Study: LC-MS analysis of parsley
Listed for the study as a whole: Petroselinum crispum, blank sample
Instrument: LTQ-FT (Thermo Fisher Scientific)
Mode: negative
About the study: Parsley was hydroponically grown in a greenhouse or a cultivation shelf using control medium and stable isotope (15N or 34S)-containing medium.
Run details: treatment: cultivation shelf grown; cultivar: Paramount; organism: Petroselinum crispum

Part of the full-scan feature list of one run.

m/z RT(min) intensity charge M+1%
727.2234 51.78 1.6e4 1 35
722.3070 51.78 1.6e4 1 29
533.1431 51.78 1.3e4 - -
919.3440 51.82 1.2e4 1 61
685.3799 51.85 3.3e4 1 36
664.3024 51.89 1.4e4 1 30
1047.3885 51.89 1.3e4 1 53
692.2966 51.93 2.4e4 1 34
181.0712 51.93 1.5e4 - -
535.2396 51.96 5.0e4 1 30
879.2715 51.96 3.8e4 1 46
777.1881 51.96 1.8e4 1 34
883.3216 51.96 1.7e4 1 46
555.2447 51.96 1.4e4 1 31
740.2699 51.96 1.3e4 1 48
509.2393 52.00 1.8e4 1 27
711.1930 52.00 1.3e4 1 33
694.3120 52.04 2.3e4 1 43
181.0715 52.08 1.3e4 - -
557.1300 52.12 5.6e4 1 29
649.1771 52.16 6.6e4 1 28
901.3329 52.16 4.6e4 1 40
579.3024 52.16 3.5e4 1 27
855.3281 52.16 3.2e4 1 47
563.2708 52.16 2.2e4 1 23
623.1620 52.16 1.6e4 1 29
537.0920 52.19 7.1e4 1 22
887.3161 52.27 3.7e4 1 39
655.2241 52.27 1.6e4 1 26
925.2407 52.27 1.5e4 - -
709.1621 52.31 1.3e4 - -
787.2463 52.31 1.3e4 1 28
771.2141 52.35 2.9e4 1 37
527.2435 52.35 2.8e4 - -
649.1981 52.39 1.6e4 1 26
583.1668 52.39 1.5e4 - -
825.1887 52.43 2.5e4 1 47
747.2140 52.43 1.4e4 1 49
577.2868 52.47 3.8e4 1 30
607.2034 52.47 1.5e4 1 32
708.2918 52.51 2.2e4 1 31
495.1871 52.51 1.5e4 1 28
1185.3836 52.55 2.8e4 1 72
937.3136 52.60 3.3e4 1 57
695.1823 52.60 2.4e4 1 41
715.1875 52.64 7.1e4 1 30
685.3798 52.64 3.7e4 1 34
601.2138 52.64 2.5e4 1 32
683.2423 52.68 2.0e4 1 34
782.3284 52.68 1.9e4 1 36
855.3276 52.72 4.0e4 1 38
847.2304 52.76 6.0e4 1 43
833.2511 52.76 1.9e4 1 35
645.1824 52.76 1.4e4 2 62
473.1663 52.80 5.9e4 1 23
471.1506 52.80 3.4e4 1 19
741.2395 52.80 2.3e4 1 41
639.2508 52.80 1.9e4 1 33
427.1609 52.83 6.1e4 1 17
943.3089 52.83 4.8e4 1 44
534.1464 52.83 2.5e4 1 23
851.3134 52.83 2.2e4 1 51
600.1935 52.83 2.1e4 1 28
1117.5446 52.83 2.0e4 1 65
1163.5509 52.83 1.8e4 1 63
517.1564 52.83 1.6e4 - -
653.2293 52.83 1.4e4 1 23
599.1980 52.83 1.4e4 - -
493.2289 52.92 2.8e4 1 23
685.2580 52.92 1.7e4 - -
677.2858 52.92 1.2e4 1 35
869.3065 52.96 7.3e4 1 40
564.2385 53.00 2.0e4 1 29
641.1874 53.00 1.8e4 1 31
541.0987 53.04 4.5e4 1 28
707.3491 53.04 3.4e4 1 25
485.2392 53.04 2.1e4 1 19
719.2188 53.04 1.4e4 1 26
527.2499 53.08 2.8e4 1 28
755.2190 53.08 2.4e4 1 41
573.2553 53.12 6.4e4 1 31
590.2454 53.12 1.5e4 1 18
663.1232 53.20 4.3e4 1 24
181.0715 53.20 1.4e4 - -
868.3294 53.24 2.0e4 1 45
646.1620 53.24 1.5e4 1 32
771.3806 53.28 1.7e4 1 33
694.3122 53.32 4.4e4 1 32
633.1460 53.32 4.0e4 1 28
901.3331 53.36 6.4e4 1 37
917.2509 53.36 2.3e4 1 46
866.4018 53.40 2.5e4 1 45
935.2974 53.40 2.2e4 1 53
963.2565 53.40 1.8e4 1 59
493.2290 53.48 1.7e4 1 25
743.2190 53.52 4.2e4 1 34
499.2185 53.52 3.6e4 1 26
585.1821 53.52 3.4e4 1 29
667.2473 53.52 2.9e4 1 31
537.0919 53.52 2.6e4 1 26
685.3800 53.52 2.3e4 1 36
511.1392 53.52 2.1e4 - -
889.3327 53.52 1.3e4 1 44
1115.3777 53.52 1.3e4 1 53
637.1772 53.56 1.4e4 1 25
683.1974 53.64 2.3e4 1 35
713.1935 53.64 1.8e4 1 42
861.2612 53.72 7.3e4 1 48
569.2453 53.72 1.8e4 1 23
740.3178 53.72 1.4e4 - -
581.2710 53.83 6.9e4 - -
1124.1288 53.83 2.7e4 - -
986.4375 53.83 1.8e4 2 79
604.2741 53.83 1.7e4 2 62
1122.3748 53.83 1.6e4 - -
813.2246 53.83 1.5e4 1 51
690.9466 53.83 1.3e4 - -
989.4023 53.83 1.3e4 2 73
1180.5396 53.87 6.1e4 1 59
1182.0657 53.87 4.7e4 2 132
519.2148 53.87 4.1e4 1 26
1153.5227 53.87 3.9e4 1 61
517.7205 53.87 3.9e4 - -
964.8366 53.87 3.6e4 - -
614.7444 53.87 3.4e4 - -
562.0761 53.87 3.2e4 - -
562.9557 53.87 3.2e4 - -
962.2559 53.87 3.0e4 - -
612.6508 53.87 3.0e4 - -
967.4312 53.87 2.7e4 - -
1120.6273 53.87 2.7e4 - -
1491.0650 53.87 2.6e4 - -
1149.0415 53.87 2.5e4 2 168
677.0272 53.87 2.5e4 - -
1490.7354 53.87 2.5e4 - -
959.6891 53.87 2.4e4 - -
673.2264 53.87 2.4e4 - -
1251.5673 53.87 2.2e4 1 79
1135.5330 53.87 2.2e4 2 93
563.8381 53.87 2.1e4 - -
1127.6521 53.87 1.9e4 - -
479.8533 53.87 1.8e4 - -
518.4666 53.87 1.8e4 - -
695.2923 53.87 1.7e4 - -
1125.8874 53.87 1.7e4 - -
883.3429 53.87 1.7e4 2 95
847.0755 53.87 1.7e4 - -
483.7243 53.87 1.7e4 - -
839.1723 53.87 1.5e4 - -
613.6960 53.87 1.4e4 - -
1348.9415 53.87 1.4e4 - -
615.7967 53.87 1.4e4 - -
1343.9044 53.87 1.3e4 - -
1167.5067 53.87 1.2e4 - -
559.4542 53.87 1.2e4 - -
1117.4999 53.91 6.8e4 1 69
579.2296 53.91 4.0e4 1 50
843.1054 53.91 3.9e4 - -
750.2110 53.91 3.3e4 - -
747.0954 53.91 3.1e4 - -
516.9765 53.91 3.0e4 - -
748.6498 53.91 2.5e4 - -
582.2493 53.91 2.5e4 1 35
675.7553 53.91 2.3e4 - -
561.1995 53.91 2.1e4 - -
614.1646 53.91 2.0e4 - -
610.5714 53.91 2.0e4 - -
481.1367 53.91 2.0e4 - -
560.3254 53.91 1.8e4 - -
690.9336 53.91 1.7e4 - -
846.0794 53.91 1.7e4 - -
1381.8267 53.91 1.7e4 - -
518.8404 53.91 1.6e4 - -
1217.4688 53.91 1.6e4 1 40
1191.0108 53.91 1.6e4 - -
482.1039 53.91 1.6e4 - -
483.0747 53.91 1.5e4 - -
552.7491 53.91 1.5e4 - -
518.0933 53.91 1.5e4 - -
1201.5056 53.91 1.5e4 1 62
671.9691 53.91 1.4e4 - -
480.4940 53.91 1.4e4 - -
1160.0251 53.91 1.3e4 - -
480.1737 53.91 1.2e4 - -
679.3019 53.95 4.9e4 1 38
935.2985 53.95 2.8e4 1 44
961.3838 53.95 2.7e4 2 129
614.1470 53.95 1.7e4 - -
690.9176 53.95 1.5e4 - -
552.7342 53.95 1.4e4 - -
707.3497 53.99 5.1e4 1 35
875.2773 53.99 3.7e4 1 45
761.2299 53.99 1.8e4 - -
688.1819 53.99 1.5e4 2 70
772.2969 54.07 1.9e4 - -
181.0715 54.07 1.3e4 - -
555.2446 54.11 3.4e4 1 31
847.2821 54.11 1.6e4 1 49
771.3806 54.11 1.5e4 1 50
571.2398 54.11 1.5e4 1 26
